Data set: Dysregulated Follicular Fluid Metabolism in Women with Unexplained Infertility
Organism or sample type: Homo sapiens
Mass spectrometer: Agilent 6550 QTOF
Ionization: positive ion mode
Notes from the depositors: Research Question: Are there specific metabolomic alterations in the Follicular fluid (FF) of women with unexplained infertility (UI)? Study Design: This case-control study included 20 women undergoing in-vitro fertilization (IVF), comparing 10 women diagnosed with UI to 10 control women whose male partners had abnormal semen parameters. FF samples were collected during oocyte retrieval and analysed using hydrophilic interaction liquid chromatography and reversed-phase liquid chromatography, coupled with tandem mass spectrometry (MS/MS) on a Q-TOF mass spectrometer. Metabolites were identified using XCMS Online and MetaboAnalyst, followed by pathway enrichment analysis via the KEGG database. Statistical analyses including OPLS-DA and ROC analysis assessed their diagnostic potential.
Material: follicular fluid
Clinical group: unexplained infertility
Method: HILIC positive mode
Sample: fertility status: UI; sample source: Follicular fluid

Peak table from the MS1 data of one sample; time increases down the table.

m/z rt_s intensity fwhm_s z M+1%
309.095 891 7.1e3 617 - -
276.102 902 1.4e4 609 - -
112.049 902 8.1e3 532 - -
133.030 905 1.4e4 401 - -
178.058 919 1.2e4 344 - -
131.014 929 3.0e4 370 - -
289.119 929 1.7e4 677 - -
437.203 929 1.4e4 700 - -
138.026 929 7.0e3 378 - -
235.059 933 8.1e5 585 - -
135.010 933 1.8e5 352 - -
266.107 933 1.5e4 80 - -
163.041 933 7.7e3 373 - -
309.146 940 2.1e4 665 - -
254.103 940 8.0e3 643 - -
236.061 944 7.8e4 578 - -
147.046 944 9.8e3 370 - -
249.074 957 1.1e5 617 1 12
295.129 957 3.3e4 544 - -
214.091 957 1.2e4 551 - -
380.183 961 2.6e4 707 - -
451.220 961 1.3e4 660 - -
262.069 965 2.3e4 651 - -
191.072 968 4.3e4 476 - -
613.154 971 4.1e4 253 1 24
237.058 971 2.6e4 578 - -
204.067 975 8.1e4 604 - -
266.104 975 1.5e4 87 - -
159.046 978 4.1e5 355 - -
366.166 978 3.0e4 647 - -
635.135 978 1.3e4 229 1 28
275.103 982 9.8e4 600 - -
218.082 982 1.9e4 627 - -
360.155 982 8.6e3 721 - -
429.118 982 7.8e3 566 - -
346.140 985 2.2e4 584 - -
310.161 985 1.5e4 236 - -
205.084 985 6.7e3 473 - -
274.272 992 8.3e4 35 1 17
230.246 992 4.1e4 35 1 15
302.303 992 3.2e4 32 1 17
272.256 992 9.8e3 39 - -
232.074 992 9.2e3 17 - -
379.234 992 8.0e3 17 - -
251.085 992 7.8e3 45 - -
516.384 992 7.6e3 17 - -
609.276 996 9.0e4 73 1 35
284.329 996 2.6e4 28 1 20
330.334 996 2.4e4 28 1 23
258.277 996 2.1e4 32 1 16
358.365 996 1.4e4 25 1 25
344.313 996 1.4e4 28 1 22
286.308 996 1.3e4 32 - -
326.375 996 1.3e4 29 1 22
384.343 996 9.6e3 14 - -
372.344 996 9.6e3 25 - -
338.339 999 1.8e5 14 1 22
391.281 999 1.5e5 14 1 23
149.024 999 9.6e4 274 1 8
121.031 999 2.0e4 396 - -
601.350 999 1.2e4 55 1 39
167.033 999 7.6e3 17 - -
419.312 1002 6.9e4 14 1 26
377.001 1002 3.9e4 36 1 15
375.003 1002 1.9e4 39 1 17
511.335 1002 9.6e3 18 - -
447.343 1006 1.6e4 11 - -
488.390 1006 1.2e4 15 - -
425.264 1006 1.2e4 14 1 40
327.250 1006 1.1e4 15 - -
703.567 1006 9.3e3 15 - -
516.418 1009 2.2e4 22 1 26
662.494 1009 2.1e4 15 - -
375.259 1009 2.0e4 40 2 45
806.561 1009 9.4e3 14 - -
758.563 1013 3.4e4 14 1 43
782.563 1013 2.6e4 18 1 43
760.576 1013 1.7e4 19 1 34
544.452 1013 1.4e4 19 - -
784.576 1013 1.3e4 14 - -
808.576 1013 6.7e3 14 - -
515.408 1017 2.9e4 19 - -
786.594 1017 2.3e4 19 1 44
532.432 1017 2.2e4 19 1 31
810.593 1017 2.0e4 15 1 45
296.212 1017 7.9e3 48 - -
811.660 1017 7.1e3 19 - -
749.509 1017 6.8e3 36 1 49
663.449 1020 3.1e5 15 1 41
565.562 1020 9.2e4 19 1 37
680.474 1020 2.6e4 15 1 40
573.319 1020 1.1e4 51 1 33
607.386 1020 9.9e3 15 - -
241.201 1020 8.4e3 41 - -
813.677 1025 2.4e4 23 1 51
787.661 1025 1.1e4 23 - -
600.514 1025 1.1e4 15 - -
226.178 1025 8.5e3 55 - -
628.545 1029 2.1e4 19 1 38
593.592 1029 1.9e4 23 1 41
